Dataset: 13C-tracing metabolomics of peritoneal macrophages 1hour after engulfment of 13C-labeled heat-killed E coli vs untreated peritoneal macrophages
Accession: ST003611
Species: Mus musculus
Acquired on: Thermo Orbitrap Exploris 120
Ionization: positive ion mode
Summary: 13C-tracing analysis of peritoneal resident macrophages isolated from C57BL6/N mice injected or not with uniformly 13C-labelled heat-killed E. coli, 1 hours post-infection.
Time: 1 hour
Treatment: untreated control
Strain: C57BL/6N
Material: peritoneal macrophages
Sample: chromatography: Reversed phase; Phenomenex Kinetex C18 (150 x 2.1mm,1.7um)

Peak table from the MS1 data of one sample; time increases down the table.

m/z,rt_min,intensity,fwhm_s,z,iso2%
505.335,2.03,1.4e5,2,-,-
342.373,2.03,1.1e5,4,-,-
450.321,2.03,9.1e4,1,-,-
101.096,2.03,9.0e4,1,-,-
692.559,2.03,8.9e4,16,-,-
193.159,2.03,8.4e4,2,-,-
152.071,2.03,7.3e4,1,-,-
773.529,2.03,6.7e4,2,-,-
733.614,2.03,6.2e4,8,-,-
265.177,2.03,5.7e4,2,-,-
294.240,2.04,2.3e5,2,-,-
342.780,2.04,1.7e5,9,-,-
225.185,2.04,1.0e5,13,-,-
273.242,2.04,8.1e4,5,-,-
173.154,2.04,8.0e4,2,-,-
723.542,2.04,7.6e4,8,-,-
115.112,2.04,7.0e4,1,-,-
255.159,2.04,3.0e5,2,-,-
398.327,2.04,1.8e5,2,-,-
479.225,2.04,1.4e5,2,-,-
748.584,2.04,1.1e5,9,-,-
354.932,2.04,5.7e4,4,-,-
223.064,2.05,2.7e5,2,-,-
299.306,2.05,1.5e5,1,-,-
538.520,2.05,9.4e4,13,-,-
474.270,2.05,8.8e4,2,-,-
223.169,2.05,8.4e4,6,-,-
707.542,2.05,6.6e5,16,-,-
135.081,2.05,2.0e5,2,-,-
721.559,2.05,1.2e5,16,-,-
448.342,2.05,9.4e4,1,-,-
195.174,2.05,7.9e4,2,-,-
167.143,2.05,6.9e4,4,-,-
237.149,2.05,6.4e4,2,-,-
109.065,2.05,6.3e4,2,-,-
754.570,2.05,5.7e4,3,-,-
527.297,2.05,5.4e4,1,-,-
814.688,2.06,8.5e5,33,-,-
151.075,2.06,7.8e5,2,1,-
301.075,2.06,4.2e5,2,1,-
787.669,2.06,3.7e5,33,1,-
680.513,2.06,1.7e5,12,-,-
213.600,2.06,1.7e5,1,-,-
177.164,2.06,1.2e5,1,-,-
388.342,2.06,8.8e4,1,-,-
432.257,2.06,8.2e4,3,-,-
207.136,2.06,5.9e4,1,-,-
704.546,2.06,5.4e4,5,-,-
203.201,2.06,4.9e5,2,-,-
171.138,2.06,2.0e5,4,-,-
185.190,2.06,1.9e5,2,-,-
385.167,2.06,1.5e5,2,-,-
375.212,2.06,1.2e5,2,-,-
424.342,2.06,1.1e5,1,-,-
211.132,2.06,1.1e5,2,-,-
213.185,2.06,1.0e5,4,-,-
181.122,2.06,9.4e4,3,-,-
348.274,2.06,9.2e4,1,-,-
139.112,2.06,8.7e4,4,-,-
239.201,2.06,7.7e4,5,-,-
753.588,2.06,5.8e4,2,-,-
760.642,2.06,5.7e4,4,-,-
179.107,2.06,5.6e4,3,-,-
187.169,2.06,5.2e4,2,-,-
298.347,2.06,5.3e5,1,-,-
731.607,2.06,4.8e5,23,1,-
192.138,2.06,2.5e5,2,-,-
277.216,2.06,1.9e5,2,-,-
706.595,2.06,1.8e5,14,-,-
175.112,2.06,1.6e5,1,-,-
741.647,2.06,1.5e5,25,-,-
376.306,2.06,1.4e5,2,-,-
185.154,2.06,1.3e5,2,-,-
719.543,2.06,1.3e5,16,-,-
369.204,2.06,9.4e4,1,-,-
283.190,2.06,7.0e4,4,-,-
281.295,2.07,1.2e6,2,1,-
415.212,2.07,4.8e5,2,-,-
437.193,2.07,3.8e5,2,1,-
81.395,2.07,3.8e5,18,-,-
815.695,2.07,2.7e5,29,-,-
215.164,2.07,2.0e5,2,-,-
480.345,2.07,1.7e5,2,-,-
210.185,2.07,1.3e5,2,-,-
84.621,2.07,1.3e5,18,-,-
165.091,2.07,1.2e5,2,-,-
488.311,2.07,1.2e5,3,-,-
800.673,2.07,1.1e5,16,-,-
185.117,2.07,1.0e5,2,-,-
267.195,2.07,7.5e4,9,-,-
402.735,2.07,7.0e4,4,-,-
169.159,2.07,6.9e4,6,-,-
774.543,2.07,6.9e4,4,-,-
508.376,2.07,6.8e4,3,-,-
75.390,2.07,6.6e4,7,-,-
679.511,2.07,6.5e5,12,-,-
744.591,2.07,3.2e5,19,-,-
811.669,2.07,3.0e5,22,1,-
153.113,2.07,2.0e5,4,-,-
736.577,2.07,1.9e5,23,-,-
767.578,2.07,1.7e5,14,-,-
163.098,2.07,1.5e5,5,-,-
311.222,2.07,1.2e5,13,-,-
740.644,2.07,9.3e4,12,-,-
111.117,2.07,8.2e4,2,-,-
608.392,2.07,6.0e4,3,-,-
423.235,2.08,2.4e5,2,-,-
341.353,2.08,2.0e5,2,-,-
286.310,2.08,1.8e5,1,-,-
279.156,2.08,1.8e5,2,-,-
225.149,2.08,1.8e5,2,-,-
81.507,2.08,1.6e5,18,-,-
771.610,2.08,1.2e5,15,-,-
179.093,2.08,1.1e5,3,-,-
151.098,2.08,1.1e5,3,-,-
84.398,2.08,9.7e4,17,-,-
701.493,2.08,9.5e4,9,-,-
367.209,2.08,8.1e4,2,-,-
335.306,2.08,7.8e4,9,-,-
791.626,2.08,7.2e4,7,-,-
161.082,2.08,6.6e4,2,-,-
666.398,2.08,6.0e4,2,-,-
622.408,2.08,5.8e4,2,-,-
718.539,2.08,2.5e5,23,-,-
748.611,2.08,2.2e5,14,-,-
255.232,2.08,2.1e5,5,-,-
239.162,2.08,1.9e5,2,-,-
418.280,2.08,1.3e5,2,-,-
323.183,2.08,1.2e5,2,-,-
440.358,2.08,9.9e4,3,-,-
383.243,2.08,9.3e4,2,-,-
315.214,2.08,8.9e4,1,-,-
112.520,2.08,7.1e4,1,-,-
563.377,2.08,6.7e4,1,-,-
90.410,2.08,6.5e4,12,-,-
716.560,2.08,5.9e4,4,-,-
311.185,2.09,6.7e5,2,1,-
225.196,2.09,1.8e5,2,-,-
86.953,2.09,1.6e5,17,-,-
333.167,2.09,1.6e5,2,-,-
772.526,2.09,1.3e5,6,-,-
243.196,2.09,1.2e5,3,-,-
558.421,2.09,1.0e5,2,-,-
650.440,2.09,9.9e4,10,-,-
91.505,2.09,7.9e4,2,-,-
251.000,2.09,7.5e4,1,-,-
748.529,2.09,6.6e4,6,-,-
396.332,2.09,6.6e4,1,-,-
89.955,2.09,5.2e4,4,-,-
103.131,2.09,5.1e4,1,-,-
329.005,2.09,7.5e5,2,-,-
327.008,2.09,7.2e5,2,-,-
115.050,2.09,3.2e5,3,-,-
331.002,2.09,2.3e5,1,-,-
700.489,2.09,2.1e5,15,-,-
481.312,2.09,1.2e5,5,-,-
816.705,2.09,1.2e5,22,-,-
403.139,2.09,1.1e5,1,-,-
87.055,2.09,1.0e5,4,-,-
159.151,2.09,8.6e4,1,-,-
120.056,2.09,7.7e4,1,-,-
307.188,2.09,6.6e4,2,-,-
574.416,2.09,6.0e4,1,-,-
83.394,2.09,4.9e4,4,-,-
209.154,2.10,5.5e5,2,-,-
199.180,2.10,1.6e5,3,-,-
299.183,2.10,1.1e5,2,-,-
530.390,2.10,1.0e5,1,-,-
581.309,2.10,9.8e4,4,-,-
416.396,2.10,9.6e4,1,-,-
817.592,2.10,8.5e4,5,-,-
333.204,2.10,8.2e4,11,-,-
599.320,2.10,7.9e4,3,-,-
124.087,2.10,1.2e6,1,-,-
110.071,2.10,1.0e6,2,-,-
99.056,2.10,7.6e5,2,-,-
101.071,2.10,6.8e5,2,-,-
140.082,2.10,5.4e5,2,-,-
128.118,2.10,5.3e5,3,-,-
126.103,2.10,5.2e5,3,-,-
87.092,2.10,5.2e5,4,-,-
111.092,2.10,4.0e5,3,-,-
97.076,2.10,3.5e5,3,-,-
102.092,2.10,2.7e5,96,-,-
747.575,2.10,2.4e5,33,-,-
76.039,2.10,2.3e5,6,-,-
103.087,2.10,2.0e5,4,-,-
155.129,2.10,1.3e5,3,-,-
95.061,2.10,1.2e5,4,-,-
136.087,2.10,1.1e5,4,-,-
675.516,2.10,1.1e5,22,-,-
442.337,2.10,9.3e4,1,-,-
486.364,2.10,8.4e4,1,-,-
115.087,2.10,7.9e4,3,-,-
820.585,2.10,6.8e4,2,-,-
332.331,2.11,1.1e6,1,1,-
480.309,2.11,4.0e5,11,-,-
499.280,2.11,1.9e5,1,-,-
571.393,2.11,1.5e5,2,2,-
385.346,2.11,1.0e5,17,-,-
528.411,2.11,9.0e4,3,-,-
776.640,2.11,8.6e4,20,-,-
510.355,2.11,8.2e4,2,-,-
545.286,2.11,7.6e4,1,-,-
627.535,2.11,5.1e4,2,-,-
235.069,2.11,2.1e5,2,-,-
483.249,2.11,2.1e5,1,-,-
271.188,2.11,2.0e5,2,-,-
151.112,2.11,1.7e5,2,-,-
165.076,2.11,1.3e5,1,-,-
759.636,2.11,1.2e5,25,-,-
573.870,2.11,1.2e5,2,-,-
445.314,2.11,1.2e5,4,-,-
99.092,2.11,1.1e5,3,-,-
595.884,2.11,9.9e4,1,-,-
138.103,2.11,9.0e4,3,-,-
846.443,2.11,1.2e6,1,1,15
426.358,2.11,7.7e5,2,1,-
281.138,2.11,7.1e5,2,1,-
867.372,2.11,3.3e5,1,1,-
549.380,2.11,3.1e5,2,2,-
370.367,2.11,3.1e5,1,-,-
119.085,2.11,3.1e5,2,-,-
255.582,2.11,2.9e5,1,-,-
397.201,2.11,2.8e5,2,1,-
177.127,2.11,2.7e5,2,-,-
235.133,2.11,2.6e5,2,-,-
299.149,2.11,2.0e5,2,-,-
177.055,2.11,1.5e5,1,-,-
276.096,2.11,1.4e5,1,-,-
149.023,2.11,1.3e5,1,-,-
249.206,2.11,1.1e5,1,-,-
67.042,2.11,1.0e5,41,-,-
103.803,2.11,8.3e4,1,-,-
428.373,2.12,9.1e5,2,1,-
529.844,2.12,5.1e5,2,2,-
527.366,2.12,4.2e5,2,2,-
135.081,2.12,3.3e5,1,-,-
295.118,2.12,3.1e5,2,-,-
551.857,2.12,3.0e5,2,2,-
532.322,2.12,2.4e5,1,2,-
227.201,2.12,1.6e5,2,-,-
531.274,2.12,1.3e5,1,-,-
721.595,2.12,1.2e5,10,-,-
255.195,2.12,1.2e5,3,-,-
361.222,2.12,6.3e4,3,-,-
87.512,2.12,6.2e4,12,-,-
371.327,2.12,1.1e6,2,1,-
507.831,2.12,7.5e5,2,2,-
505.353,2.12,6.7e5,2,2,-
742.651,2.12,5.1e5,27,-,-
792.591,2.12,5.1e5,14,-,-
172.170,2.12,4.1e5,2,-,-
510.309,2.12,2.5e5,2,2,-
794.571,2.12,2.4e5,31,-,-
763.598,2.12,1.6e5,21,-,-
119.086,2.12,1.6e5,6,-,-
372.347,2.12,1.5e5,1,-,-
798.626,2.12,1.2e5,17,-,-
277.177,2.12,1.0e5,1,-,-
484.385,2.12,1.0e5,4,-,-
616.177,2.12,9.2e4,4,-,-
268.264,2.12,7.1e4,1,-,-
483.340,2.13,9.1e5,2,2,-
488.295,2.13,4.8e5,2,2,-
796.621,2.13,4.1e5,14,-,-
718.575,2.13,4.1e5,20,1,-
812.618,2.13,3.1e5,16,1,-
770.607,2.13,2.3e5,15,-,-
219.138,2.13,1.6e5,1,-,-
89.843,2.13,1.4e5,15,-,-
393.309,2.13,1.3e5,2,-,-
815.637,2.13,1.3e5,16,-,-
341.251,2.13,1.1e5,12,-,-
298.246,2.13,6.7e4,3,-,-
466.282,2.13,7.3e5,2,2,-
785.590,2.13,6.6e5,18,-,-
201.185,2.13,5.9e5,2,-,-
904.621,2.13,2.4e5,2,1,-
799.669,2.13,2.1e5,26,-,-
837.620,2.13,1.9e5,16,-,-
909.576,2.13,1.5e5,1,-,-
165.164,2.13,1.3e5,3,-,-
827.492,2.13,1.2e5,2,-,-
821.626,2.13,1.2e5,12,1,-
217.122,2.13,1.1e5,1,-,-
741.561,2.13,9.7e4,2,-,-
401.287,2.13,8.4e4,4,-,-
527.297,2.13,7.4e4,5,-,-
794.606,2.14,1.1e6,15,1,-
461.327,2.14,1.1e6,2,2,-
373.295,2.14,1.1e6,2,1,-
746.571,2.14,5.2e5,33,-,-
854.570,2.14,3.6e5,8,1,-
766.575,2.14,3.6e5,17,-,-
772.622,2.14,3.2e5,15,-,-
720.591,2.14,2.5e5,19,-,-
793.594,2.14,2.5e5,14,-,-
183.174,2.14,2.0e5,7,-,-
745.594,2.14,2.0e5,14,-,-
706.502,2.14,1.5e5,4,-,-
201.127,2.14,1.2e5,2,-,-
731.579,2.14,9.0e4,29,-,-
89.955,2.14,6.1e4,2,-,-
768.590,2.14,1.1e6,14,1,-
391.305,2.14,9.0e5,2,1,-
444.269,2.14,8.8e5,2,2,-
860.594,2.14,5.6e5,2,1,-
781.556,2.14,5.2e5,17,-,-
830.568,2.14,4.8e5,14,1,-
355.284,2.14,4.1e5,2,1,-
865.550,2.14,3.6e5,2,1,-
774.602,2.14,3.3e5,19,1,-
818.607,2.14,3.0e5,13,1,-
297.242,2.14,2.9e5,18,-,-
408.332,2.14,2.7e5,2,-,-
705.590,2.14,2.6e5,6,-,-
838.633,2.14,2.1e5,11,1,-
774.639,2.14,1.8e5,8,1,-
771.575,2.14,1.6e5,19,-,-
536.166,2.14,1.6e5,7,-,-
732.589,2.14,1.4e5,12,-,-
793.559,2.14,1.3e5,21,-,-
531.408,2.14,1.3e5,13,-,-
383.259,2.14,1.1e5,2,-,-
381.330,2.14,1.1e5,10,-,-
78.281,2.14,9.7e4,11,-,-
701.531,2.14,8.9e4,20,-,-
583.382,2.14,8.6e4,1,-,-
612.182,2.14,7.8e4,4,-,-
227.164,2.14,6.0e4,2,-,-
784.586,2.15,1.2e6,19,-,-
816.568,2.15,1.1e6,2,1,12
746.606,2.15,1.0e6,21,1,-
806.570,2.15,9.4e5,17,1,-
417.301,2.15,9.1e5,2,2,-
422.256,2.15,8.5e5,2,2,-
821.524,2.15,7.2e5,2,1,14
804.553,2.15,5.6e5,15,1,-
834.602,2.15,5.3e5,16,1,-
832.586,2.15,4.3e5,18,1,-
675.544,2.15,3.4e5,14,-,-
836.617,2.15,3.3e5,16,-,-
84.510,2.15,3.1e5,21,-,-
814.634,2.15,2.7e5,15,-,-
304.300,2.15,2.6e5,2,-,-
84.286,2.15,2.5e5,16,-,-
720.555,2.15,2.4e5,19,-,-
454.374,2.15,2.4e5,2,-,-
137.133,2.15,2.4e5,2,-,-
343.267,2.15,2.2e5,6,-,-
459.329,2.15,2.0e5,5,-,-
820.623,2.15,1.8e5,14,-,-
742.537,2.15,1.6e5,15,-,-
87.401,2.15,1.5e5,17,-,-
800.616,2.15,1.3e5,11,-,-
748.584,2.15,1.2e5,14,-,-
153.127,2.15,9.9e4,2,-,-
87.625,2.15,8.5e4,20,-,-
251.164,2.15,8.5e4,1,-,-
770.672,2.15,8.0e4,23,-,-
397.765,2.15,9.5e5,2,2,-
400.243,2.15,8.3e5,2,2,-
756.554,2.15,5.1e5,36,1,-
416.373,2.15,3.0e5,1,-,-
250.119,2.15,2.4e5,1,-,-
415.254,2.15,2.3e5,2,-,-
740.558,2.15,2.0e5,9,-,-
773.625,2.15,1.5e5,16,-,-
738.544,2.15,1.4e5,16,-,-
530.325,2.15,1.4e5,2,-,-
371.277,2.15,1.3e5,6,-,-
459.280,2.15,1.3e5,3,-,-
498.400,2.15,1.1e5,5,-,-
503.356,2.15,9.7e4,5,-,-
243.195,2.15,7.7e4,2,-,-
81.619,2.15,7.0e4,27,-,-
371.228,2.16,3.4e5,3,1,-
378.230,2.16,2.8e5,2,2,-
395.288,2.16,2.3e5,2,2,-
797.625,2.16,2.3e5,15,-,-
80.947,2.16,1.5e5,1,-,-
256.227,2.16,1.1e5,1,-,-
81.497,2.16,1.0e5,1,-,-
798.600,2.16,7.8e4,12,-,-
101.071,2.16,5.0e5,3,-,-
76.055,2.16,2.1e5,2,-,-
212.201,2.16,1.9e5,1,-,-
415.303,2.16,1.7e5,6,-,-
553.390,2.16,1.6e5,9,-,-
410.348,2.16,1.5e5,2,-,-
183.138,2.16,1.3e5,2,-,-
349.295,2.16,1.0e5,5,-,-
90.009,2.16,6.7e4,12,-,-
780.552,2.16,9.5e5,18,-,-
309.326,2.16,6.8e5,2,1,-
283.175,2.16,6.7e5,4,1,-
327.201,2.16,5.1e5,3,1,-
358.368,2.16,1.7e5,1,-,-
712.521,2.16,1.6e5,2,-,-
